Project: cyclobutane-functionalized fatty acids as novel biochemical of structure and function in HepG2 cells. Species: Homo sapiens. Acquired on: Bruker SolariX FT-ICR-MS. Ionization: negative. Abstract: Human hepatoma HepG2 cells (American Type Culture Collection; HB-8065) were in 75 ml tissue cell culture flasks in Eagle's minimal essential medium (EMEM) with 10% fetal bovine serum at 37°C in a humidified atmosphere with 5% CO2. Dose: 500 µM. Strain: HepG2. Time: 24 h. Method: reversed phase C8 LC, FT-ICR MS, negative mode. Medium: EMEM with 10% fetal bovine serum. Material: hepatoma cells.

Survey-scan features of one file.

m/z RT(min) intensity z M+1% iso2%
827.081 10.22 9.8e4 - - -
650.354 10.42 7.7e4 - - -
671.067 11.08 1.4e5 - - -
450.148 11.32 6.8e4 - - -
459.196 11.65 1.5e5 - - -
650.364 12.01 7.6e4 - - -
671.067 12.11 1.5e5 - - -
981.098 12.18 1.1e5 - - -
459.196 12.20 9.6e4 - - -
827.082 12.23 1.5e5 - - -
758.028 12.60 1.0e5 - - -
500.167 12.71 9.5e4 - - -
475.204 12.71 7.5e4 - - -
671.067 12.78 1.2e5 - - -
806.571 12.83 9.9e4 - - -
792.518 13.05 1.1e5 - - -
827.082 13.11 1.4e5 - - -
828.553 13.32 8.3e4 - - -
388.151 13.65 6.2e4 - - -
651.315 13.66 6.4e4 - - -
827.082 13.87 1.2e5 - - -
388.151 13.93 1.2e5 - - -
594.952 13.93 8.1e4 - - -
651.183 13.99 5.6e4 - - -
265.146 14.10 1.2e5 - - -
981.097 14.13 1.2e5 - - -
389.250 14.23 8.8e4 - - -
671.067 14.29 1.2e5 - - -
828.553 14.33 1.3e5 - - -
807.573 14.36 9.2e4 - - -
802.538 14.47 9.2e4 - - -
389.250 14.57 9.5e4 - - -
341.266 14.93 9.5e4 - - -
829.555 14.93 8.4e4 - - -
313.236 14.95 1.2e5 - - -
918.615 15.07 1.0e5 - - -
981.096 15.08 1.5e5 - - -
311.166 15.32 1.1e5 - - -
790.504 15.38 1.2e5 - - -
793.523 15.38 1.0e5 - - -
671.067 15.49 1.2e5 - - -
417.281 15.69 1.5e5 - - -
523.315 15.69 1.0e5 - - -
694.941 15.69 7.7e4 - - -
802.539 15.90 1.1e5 - - -
367.212 15.92 9.9e4 - - -
827.082 15.93 1.5e5 - - -
919.621 15.93 8.6e4 - - -
445.311 16.01 1.5e5 - - -
342.270 16.02 1.0e5 - - -
499.287 16.04 7.8e4 - - -
832.584 16.05 1.7e5 - - -
404.260 16.05 1.2e5 - - -
411.237 16.05 1.1e5 - - -
450.256 16.13 1.7e5 - - -
339.251 16.20 9.0e4 - - -
501.274 16.22 1.5e5 - - -
791.507 16.25 8.0e4 - - -
793.523 16.26 1.7e5 - - -
790.540 16.26 1.4e5 - - -
833.589 16.26 1.3e5 - - -
459.196 16.28 7.2e4 - - -
805.558 16.28 7.1e4 - - -
818.533 16.34 1.1e5 - - -
804.555 16.35 9.2e4 - - -
744.936 16.50 7.6e4 - - -
433.267 16.61 7.8e4 - - -
298.245 16.62 7.9e4 - - -
443.296 16.68 1.6e5 - - -
446.315 16.87 1.3e5 - - -
919.619 16.89 1.2e5 - - -
512.291 16.90 1.2e5 - - -
435.283 16.96 1.3e5 - - -
462.301 16.96 6.4e4 - - -
777.528 17.08 9.2e4 - - -
833.587 17.10 1.3e5 - - -
790.503 17.11 9.5e4 - - -
610.361 17.13 1.6e5 - - -
671.067 17.19 1.4e5 - - -
339.197 17.19 1.0e5 - - -
808.576 17.22 1.3e5 - - -
919.620 17.26 1.1e5 - - -
818.533 17.26 9.6e4 - - -
388.266 17.26 7.1e4 - - -
827.082 17.31 1.6e5 - - -
538.306 17.34 1.4e5 - - -
777.528 17.34 8.4e4 - - -
651.542 17.35 7.5e4 - - -
802.539 17.41 1.5e5 - - -
805.557 17.41 7.6e4 - - -
919.618 17.43 9.8e4 - - -
818.534 17.46 8.9e4 - - -
502.286 17.47 1.1e5 - - -
452.264 17.49 1.4e5 - - -
671.067 17.50 1.2e5 - - -
150.763 17.56 1.3e5 - - -
790.540 17.59 1.5e5 - - -
833.587 17.60 1.3e5 - - -
804.555 17.60 1.1e5 - - -
321.208 17.62 6.5e4 - - -
